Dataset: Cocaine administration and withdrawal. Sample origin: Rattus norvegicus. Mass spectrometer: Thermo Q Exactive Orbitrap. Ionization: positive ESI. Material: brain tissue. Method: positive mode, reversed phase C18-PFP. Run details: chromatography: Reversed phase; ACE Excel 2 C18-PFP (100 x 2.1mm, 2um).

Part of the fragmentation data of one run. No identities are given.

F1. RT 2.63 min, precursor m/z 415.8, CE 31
{"peaks": [[327.1, 11], [338.2, 10], [355.0, 20], [356.1, 100], [357.0, 10], [385.0, 10], [397.1, 39], [398.2, 72], [399.1, 95], [405.9, 10]]}

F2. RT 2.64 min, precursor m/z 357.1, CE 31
{"peaks": [[340.1, 100]]}

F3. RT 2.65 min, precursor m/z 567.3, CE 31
{"peaks": [[177.1, 4], [205.0, 6], [333.0, 5], [511.6, 100], [515.8, 20], [516.7, 2], [549.1, 4], [550.1, 3], [558.1, 6]]}

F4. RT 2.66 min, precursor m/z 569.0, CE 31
{"peaks": [[223.1, 100], [224.2, 10], [405.4, 5], [447.3, 4], [510.9, 16], [511.9, 4], [516.9, 11], [536.1, 11], [546.2, 6], [556.9, 17]]}

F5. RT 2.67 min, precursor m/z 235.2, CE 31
{"peaks": [[86.1, 100], [87.2, 4]]}

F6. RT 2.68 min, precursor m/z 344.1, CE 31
{"peaks": [[327.1, 100]]}

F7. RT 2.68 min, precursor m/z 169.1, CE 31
{"peaks": [[150.2, 28], [151.1, 100], [152.2, 4]]}

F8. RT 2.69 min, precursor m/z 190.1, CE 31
{"peaks": [[144.1, 8], [162.1, 2], [172.0, 100], [173.1, 11], [190.1, 25]]}

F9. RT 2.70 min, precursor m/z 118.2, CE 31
{"peaks": [[72.1, 100]]}

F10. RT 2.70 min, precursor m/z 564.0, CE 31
{"peaks": [[312.2, 47], [425.2, 41], [462.2, 50], [468.1, 52], [482.6, 30], [505.0, 84], [510.9, 100], [543.8, 50], [552.0, 33], [555.3, 35]]}

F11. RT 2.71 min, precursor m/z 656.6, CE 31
{"peaks": [[563.2, 6], [591.1, 7], [595.5, 24], [623.2, 7], [630.4, 6], [636.9, 5], [643.2, 10], [644.1, 4], [644.8, 100], [647.5, 11]]}

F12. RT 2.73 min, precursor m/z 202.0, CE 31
{"peaks": [[154.1, 4], [155.1, 28], [156.1, 100], [157.1, 3], [184.0, 4], [185.0, 10]]}

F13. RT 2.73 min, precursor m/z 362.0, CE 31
{"peaks": [[344.1, 100]]}

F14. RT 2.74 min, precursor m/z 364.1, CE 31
{"peaks": [[345.1, 46], [346.1, 100]]}

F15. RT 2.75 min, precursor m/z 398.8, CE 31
{"peaks": [[246.2, 20], [264.1, 14], [341.5, 20], [352.2, 100], [353.2, 16], [354.2, 15], [355.2, 16], [366.4, 34], [380.1, 56], [381.0, 52]]}

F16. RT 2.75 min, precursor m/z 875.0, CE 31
{"peaks": [[664.2, 66], [793.4, 37], [817.5, 46], [823.0, 100], [823.7, 56], [830.4, 49], [836.3, 52], [837.1, 31], [853.3, 43], [863.1, 63]]}

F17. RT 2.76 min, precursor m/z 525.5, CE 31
{"peaks": [[217.1, 13], [245.1, 25], [319.1, 6], [416.2, 5], [427.2, 7], [476.5, 10], [483.9, 100], [511.6, 79], [514.9, 33], [515.6, 7]]}

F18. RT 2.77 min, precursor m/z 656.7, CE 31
{"peaks": [[245.2, 4], [591.2, 6], [595.5, 21], [623.2, 9], [636.6, 6], [642.9, 5], [644.0, 14], [644.9, 100], [647.1, 8], [647.8, 12]]}

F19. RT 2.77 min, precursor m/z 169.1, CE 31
{"peaks": [[150.2, 38], [151.1, 100], [152.1, 16]]}

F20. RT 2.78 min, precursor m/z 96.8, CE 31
{"peaks": [[55.1, 45], [67.2, 19], [68.1, 3], [69.1, 100], [79.1, 99], [81.4, 3], [97.2, 9]]}

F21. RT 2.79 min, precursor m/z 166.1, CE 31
{"peaks": [[120.1, 67], [123.1, 13], [133.0, 31], [134.0, 10], [135.0, 6], [137.1, 17], [138.1, 49], [147.1, 8], [148.2, 20], [149.1, 100]]}

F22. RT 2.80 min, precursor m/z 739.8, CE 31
{"peaks": [[235.2, 19], [263.1, 21], [644.7, 100], [664.4, 12], [669.9, 32], [674.5, 91], [681.5, 33], [682.1, 18], [687.4, 19], [726.5, 11]]}

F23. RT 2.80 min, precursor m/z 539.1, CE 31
{"peaks": [[377.2, 100]]}

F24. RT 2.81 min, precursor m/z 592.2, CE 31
{"peaks": [[235.2, 20], [263.1, 28], [426.0, 14], [448.6, 14], [483.9, 100], [504.1, 13], [511.6, 45], [512.9, 10], [515.7, 9], [567.0, 16]]}

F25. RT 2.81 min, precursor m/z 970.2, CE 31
{"peaks": [[897.0, 30], [926.3, 54], [929.1, 29], [930.0, 65], [940.5, 63], [943.7, 100], [944.5, 54], [947.3, 35], [957.5, 42], [959.6, 34]]}

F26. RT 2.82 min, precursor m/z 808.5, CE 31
{"peaks": [[774.7, 27], [776.6, 20], [779.4, 20], [780.9, 20], [784.0, 56], [786.7, 100], [789.9, 32], [795.4, 26], [796.6, 18], [798.0, 20]]}

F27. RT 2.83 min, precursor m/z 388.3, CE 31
{"peaks": [[371.2, 100]]}

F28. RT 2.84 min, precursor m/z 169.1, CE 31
{"peaks": [[150.2, 26], [151.1, 100]]}

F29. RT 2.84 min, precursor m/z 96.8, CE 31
{"peaks": [[55.1, 61], [65.3, 4], [67.0, 4], [69.0, 93], [79.1, 100]]}

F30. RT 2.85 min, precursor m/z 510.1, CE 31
{"peaks": [[177.2, 34], [205.0, 27], [206.1, 5], [333.2, 17], [449.3, 11], [454.3, 92], [454.9, 39], [458.8, 100], [493.1, 7], [501.0, 13]]}
